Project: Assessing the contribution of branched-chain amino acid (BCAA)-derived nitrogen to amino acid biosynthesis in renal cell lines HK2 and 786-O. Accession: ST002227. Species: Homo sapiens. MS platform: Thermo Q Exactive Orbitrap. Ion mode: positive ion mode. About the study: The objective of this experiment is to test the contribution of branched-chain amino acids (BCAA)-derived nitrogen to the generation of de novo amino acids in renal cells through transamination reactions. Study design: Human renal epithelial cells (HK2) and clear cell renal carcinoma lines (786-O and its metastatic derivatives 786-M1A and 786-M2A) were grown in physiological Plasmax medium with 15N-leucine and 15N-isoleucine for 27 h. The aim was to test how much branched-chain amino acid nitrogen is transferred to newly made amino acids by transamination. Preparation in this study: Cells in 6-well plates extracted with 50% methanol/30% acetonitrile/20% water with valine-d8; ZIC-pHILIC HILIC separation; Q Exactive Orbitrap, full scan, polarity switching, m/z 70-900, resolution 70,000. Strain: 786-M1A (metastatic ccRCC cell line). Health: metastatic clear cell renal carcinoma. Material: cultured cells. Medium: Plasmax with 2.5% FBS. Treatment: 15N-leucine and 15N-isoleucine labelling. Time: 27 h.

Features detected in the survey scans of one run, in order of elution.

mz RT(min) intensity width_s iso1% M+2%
112.120 8.82 1.2e5 98 - -
129.077 8.82 1.1e5 53 - -
155.129 8.82 9.0e4 55 - -
333.007 8.82 8.2e4 10 - -
445.163 8.85 9.1e5 28 17 11
385.127 8.85 7.5e5 20 - -
275.102 8.85 6.0e5 31 - -
406.130 8.85 3.9e5 18 28 -
161.092 8.85 2.8e5 19 - -
386.124 8.85 2.4e5 15 - -
358.196 8.85 1.4e5 19 - -
142.086 8.85 1.2e5 103 - -
103.086 8.85 1.0e5 73 - -
128.017 8.87 1.0e6 5 - -
288.252 8.87 7.7e5 129 - -
88.075 8.87 7.3e5 17 - -
233.062 8.87 3.0e5 17 - -
274.091 8.87 2.0e5 19 - -
463.977 8.87 1.8e5 8 - -
528.068 8.87 1.6e5 8 - -
423.181 8.87 1.3e5 24 - -
121.062 8.87 1.3e5 14 - -
610.973 8.87 1.0e5 6 - -
144.993 8.87 1.0e5 19 - -
212.178 8.87 9.9e4 28 - -
188.128 8.87 8.8e4 51 - -
332.094 8.87 8.2e4 10 - -
381.072 8.89 6.5e5 27 - -
427.153 8.89 1.8e5 29 - -
139.050 8.89 1.7e5 87 - -
446.065 8.89 1.6e5 19 - -
211.012 8.89 1.5e5 29 - -
270.147 8.89 1.1e5 28 - -
441.995 8.91 2.2e5 26 - -
229.118 8.91 2.1e5 44 - -
145.979 8.91 8.3e4 64 - -
310.112 8.93 2.9e5 19 - -
245.079 8.93 2.4e5 14 - -
212.108 8.93 1.6e5 29 - -
292.102 8.93 1.0e5 15 - -
